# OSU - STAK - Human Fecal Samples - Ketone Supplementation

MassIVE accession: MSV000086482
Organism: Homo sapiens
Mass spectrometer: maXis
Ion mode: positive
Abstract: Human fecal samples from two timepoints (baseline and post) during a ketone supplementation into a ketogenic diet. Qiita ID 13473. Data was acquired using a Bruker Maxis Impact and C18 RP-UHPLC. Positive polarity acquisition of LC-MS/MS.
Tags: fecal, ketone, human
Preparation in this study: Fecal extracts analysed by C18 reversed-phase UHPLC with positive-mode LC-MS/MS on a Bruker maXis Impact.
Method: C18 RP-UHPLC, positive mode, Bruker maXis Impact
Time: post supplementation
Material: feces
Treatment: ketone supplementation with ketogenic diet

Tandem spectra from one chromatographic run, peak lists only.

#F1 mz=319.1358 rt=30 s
72.0810 <7%>
84.0465 <6%>
86.0977 <16%>
102.0552 <5%>
119.0526 <7%>
120.0775 <6%>
136.0664 <6%>
144.0986 <13%>
147.0718 <6%>
148.0843 <5%>
157.0987 <5%>
157.1303 <6%>
173.1282 <8%>
175.1168 <6%>
177.1018 <6%>
197.1281 <5%>
201.0702 <13%>
202.0634 <6%>
232.0974 <7%>
317.1793 <6%>
319.1351 <100%>

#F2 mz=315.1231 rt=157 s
84.0832 <5%>
86.0982 <5%>
96.0804 <5%>
103.0556 <4%>
105.0346 <32%>
120.0814 <11%>
149.0591 <100%>
150.0628 <12%>
160.0734 <4%>
192.1125 <4%>
195.0875 <7%>
226.1180 <4%>
296.2015 <4%>
298.1241 <4%>
313.1199 <5%>

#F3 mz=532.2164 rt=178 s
265.0881 <4%>
275.0909 <14%>
293.0805 <4%>
297.1090 <7%>
298.1135 <4%>
325.1089 <6%>
342.1120 <5%>
473.1441 <100%>
474.1484 <21%>
475.1509 <5%>
532.2143 <10%>

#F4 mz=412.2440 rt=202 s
86.0971 <2%>
101.0628 <2%>
110.0712 <3%>
120.0432 <3%>
120.0787 <3%>
129.1026 <2%>
132.0816 <2%>
149.0662 <2%>
171.1256 <2%>
180.1038 <2%>
195.0873 <6%>
195.1138 <2%>
222.1359 <4%>
229.1504 <2%>
249.1027 <2%>
277.1541 <3%>
295.1656 <17%>
296.1666 <5%>
312.1949 <3%>
330.1163 <2%>
410.2377 <2%>
412.2433 <100%>

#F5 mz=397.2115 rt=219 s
81.0732 <6%>
126.0915 <5%>
144.1030 <7%>
150.0866 <5%>
180.0994 <12%>
188.1067 <5%>
195.0871 <11%>
198.0885 <6%>
209.0772 <8%>
212.1028 <8%>
272.1270 <100%>
273.1303 <14%>
274.1322 <6%>
395.1977 <17%>

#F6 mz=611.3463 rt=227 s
142.0856 <4%>
166.0850 <4%>
180.1019 <9%>
343.1640 <4%>
344.1741 <6%>
345.1795 <55%>
346.1834 <10%>
470.2648 <81%>
471.2675 <25%>
472.2712 <3%>
486.2586 <50%>
487.2628 <16%>
488.2670 <3%>
609.3266 <4%>
611.3445 <100%>

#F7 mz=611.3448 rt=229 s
126.0909 <4%>
142.0849 <3%>
166.0848 <4%>
180.1006 <16%>
313.1152 <4%>
337.1035 <4%>
343.1659 <3%>
344.1790 <6%>
345.1800 <63%>
346.1822 <16%>
470.2658 <100%>
471.2661 <27%>
472.2765 <3%>
484.2439 <7%>
485.2544 <4%>
486.2597 <63%>
487.2637 <18%>
488.2720 <5%>
609.3274 <7%>
611.3437 <96%>

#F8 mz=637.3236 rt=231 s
343.1646 <37%>
344.1720 <100%>
345.1755 <22%>
468.2493 <4%>
469.2569 <24%>
470.2610 <8%>
512.2393 <17%>
513.2418 <5%>
637.3238 <54%>

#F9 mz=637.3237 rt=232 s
343.1646 <41%>
344.1721 <100%>
345.1755 <24%>
469.2575 <21%>
470.2608 <6%>
510.2235 <4%>
512.2386 <15%>
513.2431 <5%>
637.3239 <41%>

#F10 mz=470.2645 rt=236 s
110.0716 <3%>
126.0904 <7%>
166.0865 <17%>
180.1003 <9%>
285.1600 <6%>
343.1637 <3%>
344.1717 <23%>
345.1800 <100%>
346.1833 <17%>
470.2636 <45%>

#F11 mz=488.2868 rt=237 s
110.0723 <5%>
168.1024 <3%>
178.0970 <22%>
180.1014 <7%>
184.1068 <5%>
196.1074 <100%>
197.1105 <13%>
488.2860 <21%>

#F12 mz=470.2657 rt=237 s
126.0912 <6%>
166.0853 <8%>
180.1016 <4%>
285.1579 <4%>
344.1720 <6%>
345.1801 <100%>
346.1830 <22%>
470.2647 <65%>

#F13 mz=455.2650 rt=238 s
126.0890 <7%>
165.1017 <9%>
166.0319 <5%>
166.0875 <7%>
178.0848 <5%>
180.1023 <25%>
195.0873 <11%>
212.1304 <5%>
243.1465 <5%>
250.1069 <5%>
270.1647 <6%>
271.1423 <22%>
272.1473 <8%>
288.1464 <13%>
288.1727 <26%>
289.1693 <7%>
292.1200 <8%>
312.1681 <6%>
328.1405 <6%>
330.1814 <100%>
331.1837 <26%>
455.2608 <18%>

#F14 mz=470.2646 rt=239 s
126.0917 <4%>
166.0860 <8%>
180.1018 <5%>
285.1584 <3%>
344.1715 <6%>
345.1797 <100%>
346.1829 <21%>
470.2646 <55%>

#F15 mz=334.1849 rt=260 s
97.0659 <5%>
101.0609 <7%>
105.0346 <25%>
106.0423 <5%>
107.0875 <5%>
123.0776 <8%>
131.0717 <6%>
149.0606 <100%>
150.0629 <5%>
244.1071 <4%>

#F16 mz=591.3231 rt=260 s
126.0911 <5%>
166.0838 <5%>
180.1021 <5%>
299.1379 <6%>
299.1740 <11%>
300.1813 <16%>
343.1642 <17%>
344.1721 <35%>
345.1798 <67%>
346.1835 <6%>
425.2693 <4%>
466.2333 <13%>
467.2383 <5%>
468.2484 <7%>
469.2558 <8%>
470.2655 <100%>
471.2674 <11%>
589.3026 <3%>
591.3185 <7%>

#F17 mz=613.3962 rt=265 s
126.0922 <4%>
180.1003 <100%>
181.1058 <19%>
182.1166 <52%>
183.1197 <8%>
195.0903 <5%>
247.1781 <13%>
302.1562 <5%>
303.1713 <6%>
304.1725 <5%>
305.1811 <11%>
307.2012 <48%>
308.2031 <10%>
319.1598 <5%>
329.1842 <16%>
337.1027 <7%>
339.1335 <4%>
415.1870 <3%>
468.2514 <3%>
593.3383 <4%>

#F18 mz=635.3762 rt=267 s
123.0429 <6%>
137.0543 <3%>
180.1018 <11%>
181.0817 <3%>
209.0766 <4%>
297.1294 <3%>
303.1699 <4%>
307.1970 <4%>
329.1826 <100%>
330.1866 <26%>
331.1900 <4%>
343.1632 <6%>
344.1702 <4%>
345.1438 <4%>

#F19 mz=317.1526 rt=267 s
101.0589 <4%>
105.0349 <28%>
107.0538 <4%>
113.0613 <8%>
121.1021 <5%>
134.0968 <6%>
137.0574 <8%>
149.0599 <100%>
150.0607 <14%>
176.1062 <5%>
188.0743 <4%>
194.1172 <10%>
195.1113 <5%>
242.1373 <4%>
257.1245 <5%>
315.0844 <5%>

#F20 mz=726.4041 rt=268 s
86.0980 <10%>
150.0576 <12%>
169.1324 <25%>
197.1271 <54%>
199.1068 <33%>
227.1015 <100%>
249.1255 <27%>
295.1876 <10%>
296.1950 <66%>
297.1992 <12%>
326.1702 <49%>
342.1801 <24%>
395.2650 <36%>
455.2640 <27%>
456.2701 <10%>
472.2912 <11%>
475.2233 <45%>
476.2251 <11%>
492.3132 <10%>
555.3298 <10%>
583.3204 <43%>
584.3289 <15%>

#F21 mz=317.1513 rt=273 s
97.0658 <5%>
105.0334 <53%>
123.0813 <7%>
134.0576 <5%>
134.0958 <9%>
147.0839 <6%>
149.0585 <100%>
150.0619 <12%>
178.0701 <5%>
194.1161 <7%>
200.0933 <7%>
201.1378 <8%>
202.1171 <6%>
214.1114 <5%>
229.1319 <50%>
255.1518 <6%>
257.1266 <17%>
258.1301 <18%>
271.1421 <6%>
289.1533 <8%>

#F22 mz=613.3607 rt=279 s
126.0915 <3%>
180.1012 <100%>
181.1044 <12%>
305.1852 <7%>
311.1356 <3%>
323.1378 <3%>

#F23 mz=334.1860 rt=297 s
105.0344 <42%>
109.0649 <8%>
115.0764 <7%>
123.0832 <5%>
149.0595 <100%>
150.0624 <12%>
252.1227 <4%>

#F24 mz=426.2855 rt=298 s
105.0701 <5%>
122.0974 <31%>
123.0424 <4%>
137.0991 <4%>
140.1105 <4%>
161.1314 <4%>
168.1024 <4%>
185.1329 <4%>
195.0831 <4%>
237.1072 <4%>
242.1503 <13%>
243.1567 <6%>
271.2040 <5%>
285.1685 <4%>
295.1490 <4%>
302.1737 <100%>
303.1776 <18%>
367.2363 <4%>
372.2535 <14%>
390.2666 <12%>
408.2730 <15%>
410.2878 <4%>

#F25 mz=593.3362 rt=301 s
126.0912 <5%>
180.1010 <66%>
181.1033 <7%>
195.0981 <3%>
209.0757 <3%>
255.1174 <4%>
299.1367 <7%>
301.1550 <100%>
302.1561 <22%>
303.1705 <9%>
305.1859 <7%>
337.1039 <4%>
343.1656 <6%>
344.1712 <6%>
345.1807 <24%>
346.1873 <4%>
466.2321 <33%>
467.2356 <6%>
470.2638 <37%>
471.2643 <8%>
591.3173 <8%>
593.3306 <8%>

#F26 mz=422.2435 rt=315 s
83.0874 <3%>
95.0861 <4%>
97.0661 <3%>
108.0817 <6%>
123.0807 <4%>
130.0648 <100%>
131.0698 <3%>
150.0914 <4%>
168.1026 <35%>
180.1018 <25%>
181.0830 <5%>
181.1029 <4%>
195.0856 <6%>
237.1065 <4%>
237.1459 <3%>
251.1229 <4%>
295.1441 <9%>
355.2637 <3%>
361.2097 <3%>
377.2788 <10%>
404.2874 <4%>

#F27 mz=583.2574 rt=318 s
123.0437 <7%>
137.0583 <5%>
156.0757 <5%>
165.0535 <9%>
166.1184 <9%>
167.1255 <5%>
180.1022 <32%>
181.0804 <5%>
181.1042 <5%>
183.0619 <5%>
195.0879 <22%>
209.0765 <8%>
237.1092 <5%>
251.1208 <6%>
283.1096 <10%>
285.1203 <6%>
295.1513 <5%>
297.1227 <100%>
298.1253 <25%>
299.1378 <19%>
337.1038 <13%>
583.2563 <100%>

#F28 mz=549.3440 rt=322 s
134.0960 <16%>
180.1011 <100%>
181.1049 <12%>
257.1642 <39%>
258.1673 <7%>
299.1732 <4%>
424.2592 <4%>

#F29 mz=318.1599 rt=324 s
83.0859 <5%>
95.0869 <5%>
109.0638 <5%>
121.0905 <9%>
123.0812 <10%>
136.1127 <8%>
137.0611 <5%>
138.0898 <6%>
149.0602 <14%>
180.1012 <100%>
181.1078 <7%>
206.0483 <36%>
224.0567 <33%>
242.0691 <35%>
295.1369 <6%>

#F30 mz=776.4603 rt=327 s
180.1007 <86%>
181.1047 <12%>
303.1683 <4%>
305.1847 <14%>
359.1974 <17%>
360.1955 <5%>
484.2806 <100%>
485.2833 <29%>
486.2843 <5%>
